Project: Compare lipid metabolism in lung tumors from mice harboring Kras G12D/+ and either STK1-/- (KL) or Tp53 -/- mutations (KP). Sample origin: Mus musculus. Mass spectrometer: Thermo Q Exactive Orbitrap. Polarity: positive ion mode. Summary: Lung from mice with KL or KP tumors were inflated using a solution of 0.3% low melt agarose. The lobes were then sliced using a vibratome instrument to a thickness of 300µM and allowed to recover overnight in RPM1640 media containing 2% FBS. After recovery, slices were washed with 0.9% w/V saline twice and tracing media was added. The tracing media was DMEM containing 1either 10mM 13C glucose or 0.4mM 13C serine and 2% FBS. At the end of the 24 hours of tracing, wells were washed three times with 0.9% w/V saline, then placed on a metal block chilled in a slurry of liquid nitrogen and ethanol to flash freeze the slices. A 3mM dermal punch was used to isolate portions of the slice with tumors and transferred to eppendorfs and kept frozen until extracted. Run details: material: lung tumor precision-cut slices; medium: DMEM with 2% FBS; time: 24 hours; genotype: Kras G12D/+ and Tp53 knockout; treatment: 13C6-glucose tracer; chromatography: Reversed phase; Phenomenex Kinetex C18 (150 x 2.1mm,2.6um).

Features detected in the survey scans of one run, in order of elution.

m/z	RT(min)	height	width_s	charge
867.658	13.13	4.6e6	10	1
538.491	13.13	1.7e6	4	-
948.735	13.13	1.0e6	5	-
692.522	13.13	9.8e5	7	-
703.646	13.13	9.2e5	6	-
596.524	13.14	2.8e6	6	1
667.529	13.14	2.5e6	6	1
631.470	13.14	1.0e6	6	-
682.554	13.14	8.9e5	4	-
621.577	13.14	7.9e5	8	-
689.511	13.15	1.5e6	6	1
670.539	13.15	1.4e6	6	1
608.576	13.15	7.9e5	6	-
615.496	13.16	9.0e6	6	1
593.514	13.16	5.2e6	6	1
798.602	13.16	4.6e6	10	1
618.506	13.16	4.4e6	5	1
537.488	13.16	3.0e6	6	-
836.543	13.16	1.9e6	25	-
788.544	13.16	1.7e6	22	-
857.711	13.16	1.6e6	7	1
895.680	13.16	8.5e5	8	-
960.776	13.16	8.1e5	5	-
706.575	13.17	1.8e6	5	-
860.729	13.17	7.9e5	4	-
812.544	13.18	4.2e6	27	-
649.518	13.18	1.1e6	5	-
926.819	13.18	1.1e6	13	-
623.584	13.18	1.0e6	5	1
838.768	13.18	7.8e5	19	-
843.658	13.19	6.7e6	10	1
847.670	13.19	1.1e6	9	-
874.645	13.19	1.0e6	19	-
884.803	13.19	1.0e6	11	-
808.667	13.19	7.9e5	10	-
805.643	13.20	3.3e6	7	-
1122.774	13.20	1.6e6	4	1
1177.829	13.20	8.3e5	5	-
751.631	13.20	5.5e6	7	1
819.705	13.20	3.5e6	6	-
986.791	13.20	1.9e6	4	-
823.717	13.20	1.7e6	7	-
821.711	13.20	1.7e6	4	-
974.752	13.20	1.6e6	4	-
898.654	13.20	1.3e6	23	-
872.616	13.20	1.2e6	6	1
825.724	13.20	1.1e6	5	1
606.582	13.20	1.0e6	5	-
918.678	13.20	9.2e5	6	-
1004.864	13.20	8.3e5	17	-
774.627	13.21	1.6e6	4	-
589.556	13.21	1.4e6	6	-
837.764	13.21	1.4e6	13	-
914.664	13.22	2.5e6	7	1
927.822	13.22	8.6e5	21	-
917.674	13.23	1.4e6	6	-
698.630	13.23	1.1e6	5	-
587.549	13.23	1.0e6	7	-
1460.142	13.23	9.9e5	4	1
1341.897	13.23	7.9e5	7	-
643.530	13.24	7.4e6	6	1
783.599	13.24	6.8e6	6	1
665.511	13.24	2.5e6	5	-
802.573	13.24	1.9e6	6	1
629.532	13.24	1.2e6	6	-
1510.158	13.24	8.9e5	5	1
620.598	13.25	4.0e6	5	1
625.519	13.25	3.8e6	6	1
960.735	13.25	1.4e6	6	1
954.849	13.26	6.1e6	16	1
646.540	13.26	4.7e6	6	1
829.669	13.26	1.7e6	8	-
932.808	13.26	8.9e5	17	-
1028.864	13.26	7.9e5	22	1
822.637	13.27	8.2e6	12	1
628.529	13.27	2.6e6	5	-
806.607	13.27	2.6e6	7	-
882.792	13.27	2.0e6	17	1
668.521	13.27	1.8e6	6	1
860.804	13.27	1.6e6	10	-
666.546	13.27	1.4e6	5	1
666.515	13.27	1.1e6	6	-
763.595	13.27	1.1e6	7	-
762.528	13.27	8.5e5	20	-
917.700	13.27	8.5e5	8	-
1512.168	13.27	7.9e5	4	-
603.572	13.27	8.8e6	5	1
710.572	13.27	4.2e6	7	1
698.255	13.27	3.2e6	4	1
904.736	13.27	2.7e6	7	1
713.582	13.27	2.6e6	7	1
901.726	13.27	2.0e6	9	-
806.646	13.27	2.0e6	9	1
604.603	13.27	1.6e6	5	1
776.690	13.27	1.0e6	5	-
626.572	13.27	1.0e6	5	-
633.601	13.27	9.4e5	5	-
864.834	13.27	9.3e5	12	-
920.710	13.27	9.2e5	6	-
858.795	13.27	9.2e5	12	-
952.806	13.27	8.7e5	7	-
792.689	13.28	7.6e6	7	-
641.511	13.28	5.2e6	5	1
772.676	13.28	5.2e6	5	1
893.673	13.28	5.1e6	6	1
794.698	13.28	3.8e6	5	-
775.669	13.28	3.6e6	6	1
622.540	13.28	2.3e6	5	1
1136.803	13.28	2.2e6	5	1
582.582	13.28	1.9e6	5	-
614.587	13.28	1.8e6	5	1
598.540	13.28	1.7e6	8	1
796.702	13.28	1.4e6	9	-
622.614	13.28	1.3e6	4	-
644.521	13.28	1.1e6	5	-
566.513	13.28	9.8e5	5	-
858.752	13.28	8.5e5	6	-
830.672	13.28	8.5e5	8	-
951.741	13.28	8.1e5	8	-
766.655	13.29	4.9e6	5	1
563.503	13.29	1.9e6	6	1
616.530	13.29	1.6e6	5	1
1074.774	13.29	1.0e6	5	-
619.529	13.30	7.0e6	6	1
632.597	13.30	2.1e6	6	-
745.622	13.30	1.4e6	6	1
604.529	13.31	8.6e6	6	1
732.591	13.31	7.6e6	5	1
735.600	13.31	1.5e6	6	-
1277.354	13.31	7.9e5	9	1
793.691	13.32	4.9e6	7	-
686.572	13.32	4.6e6	12	1
718.610	13.32	3.2e6	6	1
777.648	13.32	2.7e6	6	1
682.634	13.32	1.6e6	4	1
540.535	13.32	1.2e6	6	1
828.647	13.32	1.0e6	18	1
798.707	13.32	9.9e5	9	-
846.637	13.32	9.6e5	5	-
782.607	13.33	7.0e6	5	1
799.710	13.33	2.9e6	5	1
689.582	13.33	2.9e6	6	1
805.730	13.33	2.5e6	5	1
832.660	13.33	9.1e5	14	-
785.617	13.34	3.1e6	6	1
850.668	13.34	3.0e6	7	1
795.698	13.34	2.4e6	7	-
808.617	13.34	8.1e5	11	-
792.670	13.34	3.7e6	6	1
801.715	13.34	3.6e6	5	1
801.686	13.34	3.4e6	4	1
630.618	13.34	3.2e6	5	1
1574.330	13.34	2.8e6	4	1
797.702	13.34	2.8e6	6	-
648.629	13.34	2.1e6	5	1
873.688	13.34	7.7e5	5	-
830.606	13.37	9.6e5	7	1
1630.375	13.38	4.5e6	5	1
1594.271	13.38	1.5e6	7	-
822.716	13.38	1.5e6	5	-
1635.417	13.38	1.3e6	5	1
837.672	13.39	4.5e6	14	-
748.586	13.39	2.9e6	6	1
773.644	13.39	1.5e6	5	-
799.640	13.39	1.2e6	12	-
833.157	13.39	9.3e5	7	-
827.731	13.40	3.3e6	16	-
826.727	13.40	2.1e6	14	-
851.640	13.40	2.8e6	8	1
782.597	13.40	1.5e6	4	-
1603.307	13.40	1.3e6	6	1
1648.341	13.40	1.2e6	4	1
1595.277	13.41	1.2e6	8	-
1607.323	13.41	9.1e5	4	-
823.716	13.42	3.4e6	9	1
578.578	13.42	2.0e6	6	1
828.735	13.42	1.9e6	16	-
1593.267	13.42	1.7e6	6	-
1679.341	13.42	9.7e5	9	1
793.643	13.43	8.9e6	7	1
789.621	13.43	1.6e6	6	-
756.590	13.44	5.0e6	15	1
848.651	13.44	2.3e6	9	1
824.615	13.45	5.8e6	7	1
796.667	13.46	1.1e6	7	1
869.674	13.47	6.1e6	15	1
801.658	13.47	3.5e6	12	-
903.792	13.47	1.6e6	13	-
626.635	13.47	1.4e6	8	-
608.625	13.47	9.5e5	4	-
860.637	13.47	7.7e5	23	-
644.561	13.48	1.2e6	4	-
615.638	13.49	3.0e6	5	1
599.584	13.49	2.6e6	5	-
648.556	13.49	1.5e6	7	-
608.614	13.49	1.2e6	5	-
595.571	13.49	1.0e6	5	-
860.805	13.49	1.0e6	10	-
774.601	13.50	8.7e6	7	1
566.554	13.50	6.3e6	5	1
576.587	13.50	6.3e6	5	-
806.608	13.50	4.5e6	8	1
569.514	13.50	4.2e6	6	1
577.591	13.50	4.0e6	5	-
562.540	13.50	3.7e6	5	-
613.631	13.50	3.5e6	5	1
601.591	13.50	2.6e6	5	-
609.618	13.50	2.3e6	5	-
571.570	13.50	2.2e6	5	-
920.709	13.50	2.1e6	13	-
561.537	13.50	2.0e6	5	-
600.588	13.50	1.9e6	5	-
906.743	13.50	1.7e6	11	-
617.644	13.50	1.6e6	5	-
972.801	13.50	1.3e6	13	-
598.581	13.50	1.3e6	6	-
777.610	13.50	1.2e6	7	-
606.608	13.50	1.1e6	3	-
941.803	13.50	1.0e6	12	-
975.811	13.50	9.8e5	13	1
627.566	13.50	9.5e5	6	-
839.635	13.50	8.9e5	4	-
607.470	13.50	8.6e5	5	-
904.735	13.51	6.5e6	13	-
591.496	13.51	5.2e6	5	1
580.601	13.51	5.1e6	5	1
800.654	13.51	4.7e6	13	-
570.567	13.51	3.2e6	5	-
563.543	13.51	3.1e6	5	-
572.524	13.51	2.9e6	5	1
573.577	13.51	2.6e6	5	-
917.701	13.51	1.8e6	12	1
610.621	13.51	1.8e6	5	-
605.605	13.51	1.5e6	5	-
758.606	13.51	1.3e6	10	-
558.527	13.51	1.1e6	7	-
803.664	13.51	1.1e6	8	-
802.660	13.51	8.4e5	12	-
907.807	13.51	8.0e5	12	-
578.594	13.52	6.2e6	6	1
568.560	13.52	5.3e6	4	1
574.581	13.52	4.7e6	5	-
782.607	13.52	4.3e6	9	1
565.550	13.52	3.6e6	5	-
572.574	13.52	3.2e6	5	-
582.607	13.52	3.2e6	5	1
611.624	13.52	3.1e6	5	1
594.506	13.52	2.7e6	5	1
607.611	13.52	1.7e6	5	-
763.594	13.52	1.2e6	15	-
832.747	13.52	1.1e6	8	-
596.574	13.52	9.0e5	7	-
824.652	13.53	7.1e6	7	1
564.547	13.53	5.5e6	6	-
575.584	13.53	3.4e6	5	-
829.736	13.53	3.1e6	7	1
836.698	13.53	2.0e6	6	1
560.534	13.53	2.0e6	5	-
624.556	13.53	1.8e6	5	1
597.577	13.53	1.6e6	6	-
559.530	13.53	1.6e6	5	-
527.504	13.53	1.3e6	5	-
584.614	13.53	1.2e6	7	-
589.519	13.53	1.1e6	6	-
863.771	13.53	1.0e6	14	-
901.726	13.54	5.8e6	13	1
905.738	13.54	4.0e6	12	-
844.720	13.54	1.7e6	10	-
833.750	13.54	1.4e6	7	-
824.705	13.54	1.3e6	6	-
956.854	13.54	1.0e6	13	-
794.709	13.54	3.0e6	5	-
509.493	13.54	1.6e6	5	1
921.713	13.54	1.6e6	14	-
744.590	13.54	1.6e6	8	1
792.703	13.55	4.8e6	6	-
786.682	13.55	2.3e6	5	-
723.685	13.55	1.4e6	25	-
796.717	13.55	1.3e6	6	-
797.654	13.55	1.0e6	9	-
725.397	13.56	3.4e6	6	1
624.629	13.56	9.7e5	5	-
664.579	13.56	7.6e5	7	-
712.588	13.58	1.4e6	9	-
860.759	13.58	1.2e6	14	-
896.637	13.58	1.1e6	42	1
926.760	13.58	1.1e6	16	1
877.662	13.58	9.0e5	27	-
929.791	13.58	9.0e5	10	-
1652.377	13.58	8.8e5	7	1
830.708	13.59	8.0e6	5	1
974.750	13.59	6.7e6	6	1
880.775	13.59	3.1e6	23	1
722.681	13.59	2.6e6	20	-
668.655	13.59	2.5e6	5	1
758.570	13.59	2.2e6	40	-
932.807	13.59	1.6e6	21	1
789.620	13.59	1.3e6	11	-
869.849	13.59	1.2e6	27	-
956.739	13.59	1.1e6	6	-
761.579	13.59	9.9e5	10	-
903.811	13.60	6.5e6	21	-
836.728	13.60	5.8e6	5	1
861.764	13.60	4.9e6	16	1
642.579	13.60	1.7e6	5	1
845.720	13.60	1.3e6	6	-
857.809	13.60	1.2e6	19	1
842.747	13.60	1.1e6	6	-
878.667	13.60	1.1e6	16	-
877.877	13.60	8.7e5	20	-
852.744	13.60	8.3e5	24	-
870.623	13.60	7.7e5	33	-
874.653	13.61	8.8e6	37	1
650.644	13.61	2.4e6	5	1
861.682	13.61	4.0e6	7	1
910.822	13.61	2.4e6	39	-
862.826	13.61	1.6e6	20	-
976.757	13.61	1.4e6	6	-
792.567	13.61	1.4e6	40	-
568.530	13.61	1.1e6	7	-
624.611	13.61	9.2e5	6	-
713.591	13.61	7.7e5	4	-
800.617	13.62	8.7e6	8	1
904.815	13.62	4.1e6	22	1
812.697	13.62	3.6e6	5	-
865.836	13.62	3.2e6	21	1
908.770	13.62	2.9e6	25	1
826.668	13.62	2.7e6	10	-
938.794	13.62	9.5e5	11	-
776.560	13.62	7.6e5	14	-
858.754	13.63	5.8e6	20	1
863.830	13.63	2.6e6	21	1
859.816	13.63	1.4e6	20	-
799.718	13.63	9.7e5	6	-
647.501	13.64	2.3e6	6	1
856.724	13.64	1.7e6	6	-
780.671	13.64	1.6e6	5	1
596.533	13.64	1.2e6	6	-
832.241	13.65	5.1e6	5	1
793.698	13.65	4.8e6	7	-
598.540	13.65	2.2e6	6	1
861.824	13.65	1.7e6	22	-
848.615	13.65	1.5e6	7	1
862.743	13.65	1.2e6	6	1
759.638	13.65	1.1e6	7	-
627.607	13.65	8.2e5	6	-
798.682	13.66	4.8e6	6	1
803.731	13.66	8.0e5	7	1
596.598	13.67	8.7e6	6	1
595.530	13.67	3.2e6	7	-
617.512	13.67	3.1e6	7	1
620.522	13.67	2.1e6	6	1
795.705	13.67	1.5e6	7	-
786.692	13.67	1.3e6	4	1
891.667	13.67	1.1e6	8	-
1550.343	13.67	9.2e5	6	1
1263.119	13.67	9.0e5	3	-
1314.202	13.68	5.2e6	4	1
610.592	13.68	3.5e6	7	1
859.726	13.68	3.5e6	8	1
684.569	13.68	3.0e6	6	1
827.672	13.68	1.5e6	7	-
592.569	13.68	1.1e6	5	-
652.633	13.68	1.0e6	6	-
1504.359	13.68	8.9e5	7	-
860.821	13.68	8.8e5	14	-
1292.220	13.68	6.6e6	5	1
705.661	13.68	2.7e6	6	1
876.660	13.68	2.1e6	32	-
634.623	13.68	1.1e6	5	-
773.653	13.68	1.0e6	6	-
857.727	13.68	9.6e5	7	-
890.663	13.69	1.4e6	10	-
901.804	13.69	1.3e6	10	1
633.619	13.69	9.0e5	9	-
724.645	13.69	7.6e5	5	-
845.673	13.71	6.7e6	10	1
874.632	13.71	2.0e6	6	1
837.547	13.71	1.3e6	7	-
640.624	13.72	4.1e6	6	1
536.512	13.72	1.1e6	7	-
791.627	13.72	8.4e5	6	-
1631.395	13.72	8.2e5	4	-
912.783	13.73	1.4e6	26	-
864.646	13.73	8.0e5	13	1
823.727	13.74	2.4e6	6	1
827.740	13.74	2.1e6	7	1
553.519	13.74	1.9e6	7	1
1002.774	13.74	9.0e5	7	1
1076.789	13.74	8.9e5	6	-
824.616	13.75	7.4e6	6	1
823.666	13.75	5.2e6	7	1
807.705	13.75	1.3e6	7	-
672.555	13.75	1.3e6	5	-
1616.377	13.75	9.6e5	5	1
1630.390	13.75	8.8e5	5	-
814.559	13.75	8.5e5	26	-
694.537	13.75	8.1e5	5	-
689.581	13.75	8.2e6	6	1
623.501	13.75	5.2e6	6	1
